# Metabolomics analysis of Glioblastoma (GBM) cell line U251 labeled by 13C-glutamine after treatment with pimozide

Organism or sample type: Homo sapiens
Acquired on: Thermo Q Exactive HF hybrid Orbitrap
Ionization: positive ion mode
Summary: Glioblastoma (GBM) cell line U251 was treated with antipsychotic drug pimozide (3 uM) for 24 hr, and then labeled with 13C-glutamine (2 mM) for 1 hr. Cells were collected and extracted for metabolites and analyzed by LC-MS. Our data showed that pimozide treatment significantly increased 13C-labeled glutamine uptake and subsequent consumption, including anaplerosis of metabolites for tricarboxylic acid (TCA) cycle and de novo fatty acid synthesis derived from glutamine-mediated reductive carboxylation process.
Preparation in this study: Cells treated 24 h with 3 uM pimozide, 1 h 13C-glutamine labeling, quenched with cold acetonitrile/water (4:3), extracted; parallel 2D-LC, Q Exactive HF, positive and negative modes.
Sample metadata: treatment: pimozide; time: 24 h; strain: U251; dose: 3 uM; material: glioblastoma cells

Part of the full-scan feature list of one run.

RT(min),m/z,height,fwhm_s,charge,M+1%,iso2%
15.32,238.117,2.4e5,4,-,-,-
15.32,715.055,1.9e5,3,-,-,-
15.32,219.086,2.2e5,4,-,-,-
15.33,243.087,4.2e5,3,1,15,-
15.33,265.069,3.7e5,3,1,13,-
15.33,219.138,3.3e5,4,1,17,-
15.37,244.154,5.1e5,13,1,14,-
15.38,577.002,1.7e5,3,-,-,-
15.39,577.336,1.9e5,3,3,56,-
15.41,423.274,3.8e5,2,2,43,-
15.45,600.984,2.7e5,1,3,100,-
15.47,465.285,3.1e5,2,2,52,-
15.54,445.287,2.4e5,3,2,49,-
15.55,195.099,5.2e5,4,1,10,-
15.57,637.359,2.2e5,2,2,76,-
15.57,257.136,2.8e5,7,-,-,-
15.58,101.060,8.4e5,8,1,5,-
15.58,235.154,1.3e6,7,1,12,2
15.58,252.180,5.7e5,7,1,14,-
15.58,487.298,2.4e5,2,2,47,-
15.59,251.125,5.5e5,9,1,14,-
15.59,240.159,2.9e5,3,1,15,-
15.59,280.151,9.4e5,2,1,14,-
15.59,258.169,6.4e5,3,1,15,-
15.59,229.143,3.2e5,10,1,8,-
15.59,246.170,1.0e6,9,1,13,-
15.62,267.120,2.5e5,10,1,13,-
15.63,262.164,3.2e5,7,1,15,-
15.65,467.300,1.8e5,2,2,47,-
15.67,130.159,8.8e5,27,-,-,-
15.68,256.154,3.9e5,4,-,-,-
15.68,246.133,9.5e5,5,1,12,-
15.68,229.107,3.8e5,5,1,11,-
15.68,169.086,3.7e5,10,-,-,-
15.68,239.127,3.6e5,5,-,-,-
15.68,211.096,2.6e5,7,-,-,-
15.68,181.086,2.5e5,4,-,-,-
15.69,109.065,1.8e5,7,-,-,-
15.70,260.185,1.9e5,3,-,-,-
15.71,269.136,2.5e5,10,1,15,-
15.71,288.180,2.0e5,8,1,15,-
15.71,255.120,2.8e5,3,1,12,-
15.74,329.156,4.7e5,5,1,16,-
15.77,290.142,9.3e5,3,1,15,5
15.77,267.157,2.0e5,6,1,15,-
15.80,207.159,3.7e5,3,1,9,-
15.80,250.164,3.5e5,7,1,14,-
15.80,224.185,1.7e5,3,-,-,-
15.82,237.148,3.9e5,4,1,13,-
15.83,255.159,1.9e5,5,-,-,-
15.84,264.144,1.8e5,7,-,-,-
15.84,325.161,2.2e5,11,1,17,-
15.87,213.148,1.9e5,5,-,-,-
15.87,253.141,2.7e5,7,-,-,-
15.89,249.109,2.0e5,7,-,-,-
15.90,227.127,5.4e5,6,1,12,-
15.91,258.169,2.0e5,5,1,16,-
15.93,219.124,1.7e5,4,-,-,-
15.94,299.146,3.5e5,3,1,16,-
15.95,202.143,1.8e5,16,-,-,-
15.97,170.154,5.3e5,2,-,-,-
15.97,152.143,3.6e5,2,1,11,-
15.97,244.154,6.3e5,5,-,-,-
15.97,254.115,4.5e5,2,-,-,-
15.97,99.080,2.0e5,5,-,-,-
15.97,237.109,1.8e5,12,-,-,-
15.97,453.293,1.7e5,1,1,27,-
15.97,135.117,1.8e5,2,-,-,-
15.98,239.127,7.8e5,4,-,-,-
16.00,326.253,6.2e5,7,-,-,-
16.00,276.180,2.0e5,8,-,-,-
16.00,232.154,5.1e5,3,1,12,-
16.00,211.133,3.0e5,7,-,-,-
16.00,254.136,2.1e5,3,1,13,-
16.02,309.226,1.1e6,7,1,16,-
16.04,299.146,6.6e5,3,-,-,-
16.04,231.134,3.3e5,3,1,12,-
16.06,598.587,2.0e5,4,-,-,-
16.07,598.838,2.5e5,4,2,43,-
16.07,599.089,1.8e5,4,-,-,-
16.08,149.059,2.9e5,3,-,-,-
16.08,211.096,1.8e5,4,-,-,-
16.08,233.078,5.7e5,3,1,12,-
16.09,331.205,9.6e5,3,-,-,-
16.09,353.187,2.4e5,3,1,19,-
16.10,332.207,2.1e5,5,-,-,-
16.13,179.106,2.4e5,10,-,-,-
16.16,236.164,3.3e5,4,1,16,-
16.16,139.075,2.5e5,4,-,-,-
16.16,197.117,9.1e5,4,1,12,-
16.16,288.035,7.8e5,3,1,13,9
16.16,310.017,7.4e5,3,1,14,9
16.19,273.169,2.1e5,4,-,-,-
16.19,290.196,2.2e5,5,-,-,-
16.23,343.172,2.2e5,3,1,18,-
16.23,232.154,1.9e5,4,-,-,-
16.23,215.126,1.0e6,5,1,8,-
16.23,237.109,4.0e5,4,1,13,-
16.23,281.136,2.5e5,6,1,13,-
16.24,181.122,5.0e5,8,-,-,-
16.25,239.127,1.2e6,3,1,14,-
16.26,243.206,2.9e5,2,1,15,-
16.29,216.159,6.6e5,7,1,12,-
16.29,199.133,3.3e5,11,1,12,-
16.30,787.406,3.3e5,2,2,96,-
16.32,254.175,1.1e6,3,1,15,-
16.34,144.174,2.6e5,8,1,11,-
16.35,255.159,3.0e5,4,1,10,-
16.35,295.151,2.2e5,9,-,-,-
16.35,273.169,1.8e5,3,-,-,-
16.40,232.154,6.0e5,3,1,13,-
16.40,97.065,5.5e5,8,1,7,-
16.40,302.084,2.1e5,2,1,12,-
16.41,230.154,2.1e5,6,1,24,-
16.41,343.135,2.0e5,5,1,17,-
16.44,320.206,2.6e5,6,1,18,-
16.44,211.133,3.3e5,8,-,-,-
16.45,318.190,6.8e5,4,1,19,-
16.46,256.154,1.1e6,7,1,15,-
16.46,223.132,1.9e5,4,-,-,-
16.46,228.138,1.3e6,6,-,-,-
16.48,229.142,2.6e5,9,-,-,-
16.48,144.138,1.8e5,7,-,-,-
16.50,246.170,2.4e5,4,-,-,-
16.51,270.170,6.9e5,4,1,17,-
16.51,113.096,3.2e5,4,-,-,-
16.52,253.143,4.9e5,5,-,-,-
16.55,313.162,2.5e5,4,1,19,-
16.55,209.117,2.3e5,5,1,12,-
16.56,141.091,2.1e5,5,-,-,-
16.57,318.190,8.5e5,5,1,17,-
16.57,323.146,4.0e5,7,-,-,-
16.57,260.149,2.3e5,6,-,-,-
16.61,200.164,3.1e5,6,1,15,-
16.62,268.131,4.6e5,2,-,-,-
16.62,184.169,3.5e5,2,-,-,-
16.62,166.159,2.6e5,2,-,-,-
16.62,184.206,2.1e5,10,-,-,-
16.62,842.194,4.3e5,4,-,-,-
16.62,842.111,6.2e5,5,-,-,-
16.62,841.525,3.9e5,4,-,-,-
16.62,255.159,3.2e5,4,-,-,-
16.62,776.948,2.5e5,4,-,-,-
16.62,269.136,2.4e5,7,-,-,-
16.62,843.524,2.1e5,4,3,86,-
16.62,841.860,1.3e6,7,-,-,-
16.62,777.103,3.7e5,4,-,-,-
16.62,843.776,2.3e5,6,-,-,-
16.62,264.180,2.7e5,5,1,16,-
16.63,843.692,2.3e5,7,-,-,-
16.63,842.027,8.4e5,5,-,-,-
16.63,841.608,6.7e5,6,3,150,-
16.63,777.334,2.6e5,4,-,-,-
16.63,777.412,2.0e5,4,-,-,-
16.64,247.154,5.6e5,5,1,12,-
16.64,777.258,3.4e5,4,-,-,-
16.64,113.059,2.9e5,8,-,-,-
16.64,843.608,2.8e5,5,-,-,-
16.64,841.692,9.2e5,5,-,-,-
16.64,304.157,3.2e5,4,1,18,-
16.65,842.278,2.6e5,4,1,15,-
16.65,777.180,3.7e5,5,-,-,-
16.65,777.025,2.8e5,5,-,-,-
16.65,369.187,1.7e5,19,-,-,-
16.65,841.776,1.1e6,6,-,-,-
16.66,245.126,3.4e5,3,-,-,-
16.66,244.154,2.5e5,4,-,-,-
16.66,281.136,2.4e5,4,1,16,-
16.66,223.144,2.1e5,2,1,14,-
16.66,163.111,6.6e5,2,1,12,-
16.68,371.046,5.6e5,5,1,10,-
16.68,283.152,2.3e5,8,-,-,-
16.69,144.138,8.6e5,4,1,10,-
16.71,318.190,4.9e5,5,1,19,-
16.72,415.072,2.0e5,4,-,-,-
16.73,167.106,3.2e5,4,1,11,-
16.74,214.107,3.8e5,3,1,12,-
16.75,311.182,3.0e5,7,1,18,-
16.76,310.222,7.4e5,5,-,-,-
16.76,293.195,8.2e5,5,1,15,-
16.77,238.177,2.7e5,2,1,14,-
16.77,216.195,5.2e5,2,1,13,-
16.78,384.295,3.8e5,7,1,19,-
16.83,192.175,1.8e5,13,-,-,-
16.83,241.143,2.7e5,5,-,-,-
16.84,228.159,8.9e5,6,1,13,-
16.85,211.132,7.3e5,7,1,13,-
16.85,193.122,3.5e5,5,1,9,-
16.87,284.148,2.5e5,5,1,15,-
16.88,306.190,2.6e5,7,-,-,-
16.89,225.148,2.6e5,4,-,-,-
16.90,209.117,1.8e5,5,-,-,-
16.90,272.149,4.7e5,3,1,14,-
16.92,169.086,4.8e5,4,1,9,-
16.92,249.109,2.7e5,3,1,17,-
16.93,69.070,2.8e5,3,-,-,-
16.94,288.180,6.0e5,5,1,15,-
16.96,213.148,5.9e5,4,1,14,-
16.96,311.146,3.1e5,12,-,-,-
16.96,293.172,2.7e5,4,1,15,-
